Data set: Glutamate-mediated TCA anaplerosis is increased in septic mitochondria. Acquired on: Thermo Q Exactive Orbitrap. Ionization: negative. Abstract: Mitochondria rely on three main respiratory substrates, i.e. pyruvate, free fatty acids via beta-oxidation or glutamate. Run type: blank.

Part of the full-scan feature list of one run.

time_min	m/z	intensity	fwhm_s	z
20.76	139.077	4.0e7	6	-
20.76	171.103	4.0e7	56	-
20.77	87.045	3.7e7	5	-
20.87	87.045	3.0e7	3	-
20.91	87.045	3.2e7	7	-
20.95	159.103	4.2e8	6	1
20.95	87.045	3.4e7	3	-
21.05	139.077	4.0e7	4	1
21.06	159.103	4.2e8	6	1
21.11	159.103	4.4e8	2	1
21.13	211.154	1.9e7	21	-
21.21	159.103	4.8e8	6	-
21.25	160.106	4.3e7	7	-
21.26	139.077	3.5e7	2	-
21.30	160.106	3.3e7	2	-
21.34	159.103	5.0e8	2	-
21.37	159.103	4.6e8	2	-
21.45	159.103	4.7e8	5	-
21.46	139.077	5.5e7	2	-
21.51	160.106	4.6e7	7	1
21.51	341.195	2.1e7	68	-
21.53	211.154	2.2e7	25	-
21.59	159.103	4.7e8	3	-
21.64	159.103	5.6e8	6	1
21.64	87.045	4.5e7	45	1
21.73	139.077	7.3e7	14	-
21.79	87.045	1.9e7	5	-
21.83	139.077	1.0e8	5	1
21.84	211.135	8.8e7	21	1
21.87	139.077	9.0e7	3	1
21.87	211.154	3.5e7	18	-
21.89	168.990	1.7e7	3	-
21.92	168.990	4.0e7	2	-
21.95	210.151	3.0e8	22	1
21.95	159.103	8.8e7	18	-
21.95	139.077	8.8e7	2	-
21.95	212.130	3.2e7	23	-
21.95	156.103	2.0e7	27	-
21.95	300.255	1.9e7	98	-
21.97	168.990	9.4e7	3	-
21.98	139.077	7.6e7	4	-
22.05	139.077	5.4e7	10	-
22.07	168.990	2.5e8	7	-
22.07	87.045	1.6e7	8	-
22.17	168.990	3.3e8	4	1
22.17	212.130	3.1e7	7	-
22.26	168.990	3.4e8	3	1
22.26	159.103	5.5e7	13	-
22.28	210.151	2.8e8	6	-
22.28	139.077	4.9e7	3	-
22.33	168.990	3.7e8	5	1
22.36	168.990	3.5e8	3	-
22.42	168.990	3.4e8	2	-
22.42	156.103	2.4e7	25	-
22.45	212.130	3.4e7	17	1
22.48	168.990	3.7e8	5	1
22.48	159.103	5.2e7	5	-
22.51	212.130	3.4e7	5	-
22.61	139.077	4.7e7	12	-
22.65	168.990	3.9e8	10	-
22.66	159.103	4.7e7	12	-
22.66	211.135	4.4e7	31	-
22.70	168.990	3.8e8	4	-
22.76	210.151	3.1e8	26	-
22.80	201.114	2.0e7	15	-
22.86	139.077	4.9e7	7	-
22.86	159.103	4.2e7	5	-
22.87	168.990	4.0e8	7	-
22.97	139.077	5.1e7	5	-
22.97	159.103	4.3e7	5	-
23.00	168.990	4.2e8	10	-
23.00	212.980	2.9e8	60	1
23.00	426.967	1.5e8	46	1
23.00	448.949	3.3e7	43	-
23.01	628.176	1.1e8	60	1
23.01	159.103	3.9e7	3	-
23.06	139.077	5.2e7	4	-
23.06	159.103	3.5e7	2	-
23.09	139.077	5.9e7	2	-
23.09	156.103	2.8e7	27	-
23.11	139.077	7.4e7	3	1
23.11	159.103	4.4e7	9	-
23.16	156.103	3.5e7	4	-
23.21	196.135	2.0e7	107	-
23.22	156.103	3.8e7	4	-
23.26	159.103	4.3e7	3	-
23.31	353.282	1.9e7	75	-
23.31	228.161	1.6e7	21	1
23.32	210.151	6.0e8	33	-
23.32	139.077	9.0e7	13	-
23.32	212.130	7.0e7	32	1
23.32	159.103	4.6e7	10	-
23.37	128.108	1.6e7	3	-
23.40	231.115	3.1e7	8	1
23.40	249.125	1.8e7	8	1
23.41	128.108	3.8e7	2	-
23.43	139.077	7.8e7	3	-
23.46	245.140	2.0e7	3	1
23.49	128.108	1.4e8	3	-
23.49	159.103	3.5e7	9	-
23.52	128.108	1.6e8	3	-
23.52	228.125	2.3e7	18	1
23.52	245.140	1.8e7	6	-
23.60	128.108	1.7e8	3	-
23.60	139.077	7.0e7	3	-
23.61	245.140	1.7e7	9	-
23.63	128.108	1.9e8	4	-
23.66	139.077	7.8e7	9	-
23.67	201.114	2.2e7	51	-
23.74	128.108	2.0e8	8	-
23.78	128.108	1.9e8	7	-
23.80	226.145	1.3e9	26	1
23.80	475.280	3.1e7	22	1
23.80	453.298	2.4e7	21	1
23.80	308.149	1.7e7	28	-
23.81	139.077	8.5e7	5	-
23.88	156.103	4.2e7	39	-
23.88	159.103	4.0e7	27	-
23.94	139.077	1.2e8	8	-
24.00	139.077	1.3e8	3	1
24.00	211.135	1.1e8	63	1
24.00	156.103	4.5e7	9	-
24.00	215.129	1.6e7	22	-
24.06	159.103	3.6e7	4	-
24.12	210.151	1.0e9	31	-
24.12	196.098	6.4e7	10	1
24.12	156.103	4.7e7	6	-
24.19	156.103	5.0e7	5	-
24.24	210.151	1.2e9	11	-
24.24	156.103	5.3e7	8	-
24.24	159.103	3.9e7	28	-
24.30	249.125	3.0e7	6	1
24.30	231.115	2.8e7	5	1
24.30	204.104	1.7e7	6	1
24.35	227.130	2.7e7	13	-
24.38	215.129	6.3e7	6	1
24.43	284.260	8.3e7	47	1
24.43	353.282	2.0e7	21	1
24.44	242.177	4.3e7	9	1
24.55	242.141	7.0e8	8	1
24.55	170.155	4.8e7	9	1
24.56	156.103	4.4e7	6	-
24.56	240.161	2.8e7	13	-
24.60	156.103	4.4e7	2	-
24.60	159.103	3.1e7	2	-
24.63	210.151	1.3e9	21	1
24.63	156.103	4.4e7	19	-
24.63	159.103	3.2e7	7	-
24.70	73.030	6.7e7	2	-
24.72	73.030	1.6e8	3	1
24.74	226.146	1.1e9	3	-
24.77	454.302	3.9e7	10	1
24.78	73.030	2.0e8	5	1
24.78	171.122	1.8e7	14	1
24.79	226.145	1.4e9	6	1
24.79	170.119	1.8e8	13	1
24.79	453.298	1.4e8	10	-
24.79	475.280	8.5e7	13	1
24.80	73.030	2.0e8	3	1
24.82	73.030	2.1e8	8	1
24.82	159.103	2.2e7	5	-
24.84	240.161	3.2e7	4	-
24.90	240.161	5.8e7	3	-
24.91	73.030	9.6e7	3	-
24.95	240.161	7.3e7	6	1
24.95	258.172	2.4e7	6	-
24.96	282.172	3.4e7	13	1
24.96	159.103	2.9e7	9	-
24.98	244.156	1.8e7	8	1
25.00	199.135	1.8e7	9	1
25.01	159.103	3.3e7	4	-
25.04	141.092	2.6e7	9	-
25.06	156.103	5.4e7	9	-
25.10	141.092	3.0e7	5	-
25.10	143.108	1.7e7	9	-
25.11	156.103	5.8e7	3	-
25.16	142.124	2.3e7	2	-
25.16	236.097	2.7e8	5	1
25.18	142.124	4.2e7	2	-
25.18	312.183	2.8e7	6	1
25.21	142.124	5.0e7	3	1
25.22	156.103	6.0e7	19	1
25.22	340.250	2.3e7	36	1
25.33	242.177	1.8e8	6	1
25.33	229.145	1.5e8	7	1
25.33	141.092	3.4e7	19	-
25.33	87.045	1.6e7	26	-
25.37	243.172	9.4e7	6	1
25.41	311.198	2.5e8	7	1
25.41	138.093	2.1e7	6	-
25.41	268.193	2.1e7	10	1
25.42	165.979	4.3e7	3	1
25.42	150.002	3.5e7	6	1
25.43	298.203	1.1e8	7	1
25.43	252.017	2.7e7	5	1
25.43	367.298	1.7e7	25	1
25.44	134.007	2.0e8	5	1
25.46	211.135	9.6e7	7	1
25.47	231.161	5.5e7	9	1
25.50	236.097	1.2e8	5	1
